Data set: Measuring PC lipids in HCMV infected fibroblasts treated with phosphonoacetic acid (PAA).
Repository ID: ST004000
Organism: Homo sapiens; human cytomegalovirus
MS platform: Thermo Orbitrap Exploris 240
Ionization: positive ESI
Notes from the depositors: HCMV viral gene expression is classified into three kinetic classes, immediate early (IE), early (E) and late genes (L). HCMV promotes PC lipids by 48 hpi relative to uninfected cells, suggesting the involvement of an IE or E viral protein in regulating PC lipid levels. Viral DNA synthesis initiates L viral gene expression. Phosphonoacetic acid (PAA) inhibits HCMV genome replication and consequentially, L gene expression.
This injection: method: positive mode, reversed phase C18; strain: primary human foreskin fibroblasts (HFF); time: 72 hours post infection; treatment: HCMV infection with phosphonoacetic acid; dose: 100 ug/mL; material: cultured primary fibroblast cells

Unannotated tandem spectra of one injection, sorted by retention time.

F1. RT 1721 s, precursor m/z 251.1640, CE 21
63.9869 20
133.9172 22
146.8160 20
160.9424 21
223.0754 43
224.1970 20
251.1634 100

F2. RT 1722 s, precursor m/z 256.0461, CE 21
83.0760 7
100.0490 9
194.0093 72
206.0702 9
256.0458 100

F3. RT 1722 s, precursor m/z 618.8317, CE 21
71.9017 92
104.1042 85
385.2282 100
422.4104 94

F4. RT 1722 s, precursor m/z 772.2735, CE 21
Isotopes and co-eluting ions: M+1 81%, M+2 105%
209.1301 82
245.2696 86
348.6777 71
598.8032 88
627.8290 93
751.2111 100

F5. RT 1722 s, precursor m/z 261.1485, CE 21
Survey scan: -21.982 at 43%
65.8877 100
108.9347 82
200.2379 87

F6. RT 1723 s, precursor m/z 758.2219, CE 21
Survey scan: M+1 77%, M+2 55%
149.0447 6
221.0846 7
281.0507 13
299.0616 28
355.0686 11
359.0297 12
415.0373 13
429.0885 12
503.1089 13
758.2219 100

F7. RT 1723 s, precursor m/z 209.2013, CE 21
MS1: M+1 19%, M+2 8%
50.0659 2
73.8786 2
105.1311 2
108.0022 2
108.0071 2
119.0204 2
125.1421 2
140.8809 2
149.0235 2
209.2011 100

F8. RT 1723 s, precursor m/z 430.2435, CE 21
69.0962 35
89.9868 31
158.9641 100
177.9172 38
202.0654 64
286.9304 30
291.7216 36
430.2437 49

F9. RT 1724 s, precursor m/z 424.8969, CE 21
56.9085 14
158.9643 56
203.0854 100
217.1059 15
225.2789 15
288.9222 19
419.8810 17
424.8986 38

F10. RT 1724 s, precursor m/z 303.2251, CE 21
88.1124 35
102.1279 100
114.0580 34
158.1855 39
176.0757 38

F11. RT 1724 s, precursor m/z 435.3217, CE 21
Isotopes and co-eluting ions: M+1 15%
56.7836 15
57.4856 15
60.1756 17
75.2270 15
123.2695 16
149.3407 15
202.0780 100
213.5589 15
310.6451 15
359.3321 19

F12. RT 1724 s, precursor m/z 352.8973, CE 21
80.9479 22
202.0778 100
203.0822 18
263.8897 15
313.7100 17
340.7839 16
352.8977 16
